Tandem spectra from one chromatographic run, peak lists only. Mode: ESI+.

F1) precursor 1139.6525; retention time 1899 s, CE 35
1121.598 = 40; 1082.635 = 4; 1081.537 = 100

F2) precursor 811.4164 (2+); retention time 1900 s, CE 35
1222.518 = 6; 1221.655 = 5; 1165.603 = 24; 1164.530 = 8; 1066.556 = 6; 794.283 = 5; 793.415 = 7; 788.557 = 21; 737.477 = 34; 736.770 = 100; 727.833 = 5; 723.676 = 5; 722.782 = 13; 681.065 = 9; 680.237 = 46; 667.026 = 7; 666.319 = 12

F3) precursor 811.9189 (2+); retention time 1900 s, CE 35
1223.561 = 5; 1166.552 = 15; 1165.507 = 10; 1164.566 = 6; 1067.552 = 5; 1066.493 = 6; 802.487 = 5; 794.080 = 9; 788.987 = 24; 737.462 = 100; 736.652 = 24; 728.202 = 4; 723.301 = 14; 680.997 = 24; 680.325 = 30; 667.076 = 8; 666.284 = 6

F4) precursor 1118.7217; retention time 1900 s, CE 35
1082.034 = 38; 1004.067 = 22; 941.626 = 68; 920.452 = 44; 806.333 = 30; 803.132 = 37; 800.146 = 24; 794.480 = 100; 705.032 = 62; 665.018 = 17; 634.558 = 49

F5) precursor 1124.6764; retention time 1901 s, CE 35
1106.615 = 22; 1105.873 = 6; 1066.633 = 100; 1065.760 = 30; 995.574 = 7

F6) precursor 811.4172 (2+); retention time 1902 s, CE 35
1222.547 = 8; 1166.601 = 5; 1165.592 = 17; 1164.640 = 8; 1066.430 = 8; 1065.346 = 5; 994.643 = 4; 802.188 = 4; 793.592 = 8; 788.485 = 23; 737.548 = 28; 736.834 = 100; 722.925 = 18; 680.979 = 13; 680.238 = 49; 666.816 = 4; 666.174 = 10

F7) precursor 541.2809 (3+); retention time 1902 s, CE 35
737.411 = 6; 736.524 = 100; 680.054 = 6; 525.609 = 6; 509.726 = 12; 491.310 = 14

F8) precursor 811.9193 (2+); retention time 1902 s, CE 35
1223.543 = 6; 1222.462 = 5; 1166.598 = 13; 1165.573 = 11; 1164.556 = 6; 1067.519 = 6; 1066.650 = 6; 802.521 = 6; 794.027 = 13; 789.651 = 6; 788.806 = 22; 737.465 = 100; 736.694 = 32; 723.563 = 13; 681.029 = 31; 680.347 = 31; 666.875 = 8; 666.240 = 6

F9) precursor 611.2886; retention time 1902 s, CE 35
594.301 = 6; 593.336 = 5; 579.231 = 45; 450.235 = 100; 449.251 = 56; 448.297 = 20; 438.235 = 12; 437.170 = 7; 436.343 = 6; 399.202 = 83; 398.226 = 59; 397.176 = 34; 370.312 = 9; 369.260 = 7; 368.122 = 5; 367.243 = 8; 366.280 = 8; 365.320 = 4; 197.186 = 5; 196.038 = 10; 194.909 = 14

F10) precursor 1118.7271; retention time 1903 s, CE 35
1100.787 = 90; 1057.933 = 46; 1020.419 = 19; 989.056 = 47; 971.205 = 12; 956.533 = 17; 851.740 = 35; 779.545 = 41; 761.489 = 58; 749.207 = 27; 746.368 = 48; 502.338 = 100

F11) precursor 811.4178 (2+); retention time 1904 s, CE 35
1223.440 = 5; 1222.509 = 8; 1166.489 = 6; 1165.547 = 20; 1164.481 = 9; 1066.605 = 6; 802.059 = 5; 793.588 = 9; 788.480 = 19; 737.588 = 24; 736.839 = 100; 728.032 = 6; 723.583 = 4; 722.778 = 13; 681.022 = 14; 680.238 = 47; 666.229 = 13

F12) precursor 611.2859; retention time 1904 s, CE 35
594.234 = 5; 593.281 = 8; 579.372 = 39; 578.691 = 6; 450.262 = 100; 449.274 = 56; 448.234 = 18; 438.241 = 12; 437.177 = 8; 399.265 = 76; 398.293 = 56; 397.234 = 32; 370.148 = 5; 369.216 = 7; 368.207 = 6; 367.187 = 11; 366.239 = 7; 365.174 = 6; 237.212 = 5; 236.299 = 6; 197.177 = 4; 196.203 = 7; 195.088 = 14

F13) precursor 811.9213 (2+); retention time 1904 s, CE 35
1223.528 = 9; 1222.458 = 5; 1167.593 = 5; 1166.531 = 20; 1165.558 = 16; 1164.458 = 7; 1067.532 = 6; 1066.497 = 8; 996.511 = 4; 802.587 = 5; 794.221 = 19; 789.035 = 35; 737.551 = 100; 736.878 = 72; 728.563 = 6; 723.513 = 19; 722.753 = 6; 681.036 = 50; 680.388 = 36; 666.969 = 16; 666.046 = 7

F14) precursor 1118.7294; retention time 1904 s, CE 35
1100.290 = 38; 1082.624 = 100; 792.834 = 32; 751.730 = 18; 664.667 = 50; 502.593 = 30; 485.395 = 21; 438.450 = 45

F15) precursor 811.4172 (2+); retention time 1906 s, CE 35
1222.433 = 10; 1166.498 = 5; 1165.512 = 17; 1164.489 = 5; 1066.427 = 6; 1065.423 = 4; 802.241 = 5; 793.702 = 8; 788.541 = 26; 737.493 = 29; 736.772 = 100; 727.917 = 4; 722.777 = 12; 680.966 = 18; 680.173 = 52; 666.932 = 5; 666.215 = 14

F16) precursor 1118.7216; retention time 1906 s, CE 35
1100.592 = 63; 1060.604 = 61; 1050.024 = 33; 938.955 = 100; 936.101 = 29; 682.474 = 24; 504.367 = 79; 442.229 = 40

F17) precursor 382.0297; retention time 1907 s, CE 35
313.885 = 100

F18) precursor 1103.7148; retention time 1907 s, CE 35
1085.474 = 52; 1075.058 = 13; 1045.470 = 45; 1044.056 = 6; 1004.798 = 10; 990.448 = 6; 972.298 = 9; 894.358 = 9; 893.527 = 20; 892.519 = 5; 877.251 = 16; 861.336 = 8; 779.579 = 4; 746.395 = 7; 685.210 = 5; 667.348 = 94; 666.310 = 100; 665.262 = 51; 649.102 = 28; 648.290 = 36; 647.378 = 17; 608.788 = 8; 607.929 = 20; 599.375 = 7; 585.781 = 7; 516.397 = 4; 515.474 = 9; 506.113 = 5; 505.405 = 5; 504.247 = 7; 487.458 = 13; 486.412 = 8; 391.202 = 4; 340.281 = 5; 339.282 = 6

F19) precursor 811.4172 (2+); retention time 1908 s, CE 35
1223.534 = 4; 1222.457 = 10; 1221.496 = 5; 1166.656 = 7; 1165.537 = 24; 1164.408 = 9; 1066.545 = 7; 1065.555 = 4; 793.613 = 15; 789.019 = 12; 788.361 = 22; 737.487 = 39; 736.801 = 100; 723.181 = 14; 722.541 = 6; 681.002 = 21; 680.281 = 52; 666.313 = 16

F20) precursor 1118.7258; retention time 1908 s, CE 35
989.165 = 19; 968.663 = 20; 956.567 = 100; 900.053 = 23; 792.314 = 35; 787.224 = 38; 431.224 = 16

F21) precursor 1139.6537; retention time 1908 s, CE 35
1121.619 = 37; 1081.566 = 100

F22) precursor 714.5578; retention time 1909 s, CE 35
700.541 = 17; 696.415 = 100; 684.801 = 9; 669.061 = 16; 659.016 = 17; 656.318 = 26; 654.527 = 22; 653.184 = 19; 634.675 = 9; 632.511 = 13; 626.260 = 29; 592.946 = 7; 582.634 = 65; 573.926 = 8; 573.297 = 15; 571.324 = 7; 558.667 = 11; 506.263 = 9; 502.497 = 5; 465.388 = 23; 462.706 = 5; 460.107 = 7; 417.009 = 10; 411.242 = 5; 406.884 = 13; 336.220 = 22; 261.885 = 5; 245.194 = 33; 239.119 = 11; 215.234 = 17

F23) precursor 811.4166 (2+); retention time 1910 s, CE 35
1222.581 = 7; 1165.533 = 16; 1164.492 = 7; 1066.492 = 6; 793.647 = 7; 788.506 = 19; 736.926 = 100; 723.578 = 4; 722.813 = 11; 681.018 = 12; 680.253 = 40; 666.306 = 8

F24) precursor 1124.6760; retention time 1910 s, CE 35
1106.669 = 21; 1106.050 = 6; 1066.579 = 100; 1065.787 = 18; 995.614 = 7

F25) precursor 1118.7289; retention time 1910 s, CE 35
1100.353 = 19; 1091.966 = 14; 1089.104 = 8; 1074.172 = 100; 920.396 = 6; 844.296 = 38; 824.499 = 25; 794.336 = 39; 666.328 = 24; 662.653 = 28; 569.402 = 37; 521.275 = 9; 503.520 = 8

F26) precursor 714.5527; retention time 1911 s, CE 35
706.218 = 20; 696.314 = 100; 673.067 = 4; 669.888 = 6; 669.058 = 6; 661.468 = 31; 655.547 = 10; 600.840 = 9; 588.790 = 5; 582.860 = 9; 573.657 = 17; 568.570 = 6; 559.895 = 43; 552.058 = 49; 548.337 = 15; 534.498 = 4; 532.151 = 4; 503.840 = 7; 502.246 = 7; 485.244 = 7; 434.125 = 6; 346.706 = 13; 296.039 = 10

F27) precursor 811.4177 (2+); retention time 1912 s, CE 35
1222.501 = 6; 1165.556 = 12; 1164.507 = 5; 1066.544 = 5; 793.650 = 8; 789.020 = 6; 788.298 = 12; 736.953 = 100; 722.948 = 12; 680.983 = 11; 680.254 = 35; 666.260 = 9

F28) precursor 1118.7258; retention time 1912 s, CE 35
987.500 = 100; 985.538 = 45; 962.557 = 57; 792.419 = 82; 648.935 = 60; 610.331 = 68

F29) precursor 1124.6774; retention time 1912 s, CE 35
1106.619 = 27; 1105.823 = 6; 1096.631 = 5; 1066.624 = 100; 1065.801 = 35; 1038.653 = 5; 995.613 = 8

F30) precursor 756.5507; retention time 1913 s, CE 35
738.147 = 30; 728.794 = 11; 710.173 = 40; 698.936 = 10; 610.461 = 17; 609.507 = 11; 575.379 = 6; 571.240 = 5; 570.373 = 22; 563.236 = 16; 562.479 = 10; 553.245 = 12; 525.335 = 10; 500.329 = 35; 496.559 = 100; 484.423 = 12; 483.202 = 39; 477.801 = 23; 461.166 = 9; 356.830 = 18; 256.027 = 35; 218.865 = 8

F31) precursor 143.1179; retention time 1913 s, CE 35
134.048 = 6; 125.018 = 100; 107.095 = 5; 102.069 = 21; 97.081 = 10; 71.016 = 6

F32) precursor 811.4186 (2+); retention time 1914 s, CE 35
1223.472 = 4; 1222.571 = 6; 1166.582 = 7; 1165.511 = 18; 1164.476 = 8; 1066.409 = 8; 1065.401 = 5; 793.628 = 13; 788.537 = 26; 737.457 = 37; 736.793 = 100; 728.090 = 7; 723.645 = 8; 722.772 = 12; 680.962 = 17; 680.207 = 52; 666.909 = 5; 666.235 = 13; 308.284 = 4

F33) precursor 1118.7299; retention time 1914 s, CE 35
1100.801 = 79; 795.678 = 32; 781.935 = 100; 760.205 = 21; 560.922 = 9

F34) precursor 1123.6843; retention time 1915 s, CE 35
1106.592 = 23; 1105.734 = 7; 1067.641 = 4; 1066.586 = 100; 1065.703 = 31; 995.555 = 7

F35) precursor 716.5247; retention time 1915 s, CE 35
575.430 = 100

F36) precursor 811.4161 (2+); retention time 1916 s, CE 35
1222.503 = 8; 1166.563 = 4; 1165.526 = 16; 1164.509 = 8; 1066.485 = 5; 1065.455 = 5; 793.542 = 8; 788.529 = 20; 738.014 = 5; 736.945 = 100; 728.092 = 5; 722.923 = 14; 680.494 = 43; 679.888 = 8; 666.925 = 4; 666.249 = 12

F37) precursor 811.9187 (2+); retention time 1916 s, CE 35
1223.540 = 8; 1222.744 = 9; 1167.563 = 4; 1166.507 = 20; 1165.536 = 16; 1164.450 = 5; 1067.523 = 9; 1066.538 = 5; 1065.472 = 5; 995.441 = 6; 802.614 = 8; 794.171 = 14; 789.517 = 9; 788.845 = 35; 738.352 = 4; 737.538 = 100; 736.914 = 72; 728.574 = 7; 724.148 = 5; 723.381 = 14; 722.622 = 4; 681.041 = 43; 680.333 = 40; 666.958 = 18; 666.125 = 9

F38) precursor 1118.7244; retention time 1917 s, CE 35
1100.302 = 100; 1086.591 = 85; 1074.098 = 14; 1061.980 = 13; 985.640 = 21; 956.271 = 70; 892.485 = 19; 826.434 = 49; 794.041 = 27; 777.332 = 17; 682.440 = 34; 681.016 = 47; 665.037 = 17

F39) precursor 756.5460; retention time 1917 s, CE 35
739.538 = 8; 738.544 = 45; 735.976 = 16; 713.148 = 9; 710.080 = 42; 697.466 = 75; 692.758 = 30; 685.272 = 16; 675.159 = 13; 656.201 = 19; 655.292 = 56; 623.545 = 27; 615.575 = 11; 609.565 = 31; 601.599 = 18; 598.093 = 100; 596.616 = 17; 576.277 = 13; 573.372 = 11; 566.575 = 21; 554.561 = 31; 549.669 = 66; 512.209 = 37; 503.888 = 42; 502.468 = 30; 500.255 = 30; 496.493 = 45; 478.486 = 11; 447.730 = 12; 384.957 = 14; 369.148 = 28; 308.298 = 10

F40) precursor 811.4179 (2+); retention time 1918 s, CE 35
1222.565 = 8; 1166.444 = 7; 1165.470 = 20; 1164.551 = 11; 1066.502 = 8; 1065.432 = 5; 995.357 = 4; 802.082 = 4; 793.649 = 10; 788.991 = 9; 788.320 = 20; 737.487 = 35; 736.783 = 100; 728.082 = 6; 723.494 = 4; 722.798 = 14; 681.363 = 6; 680.458 = 55; 679.849 = 10; 666.243 = 10

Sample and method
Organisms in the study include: Solanum lycopersicum, Solanum peruvianum, Solanum pennellii, Solanum galapagense
MS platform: LTQ-FT (Thermo Fisher Scientific)
Sample: tissue: fruit; organism: Solanum peruvianum; cultivar: LA0372
Dataset: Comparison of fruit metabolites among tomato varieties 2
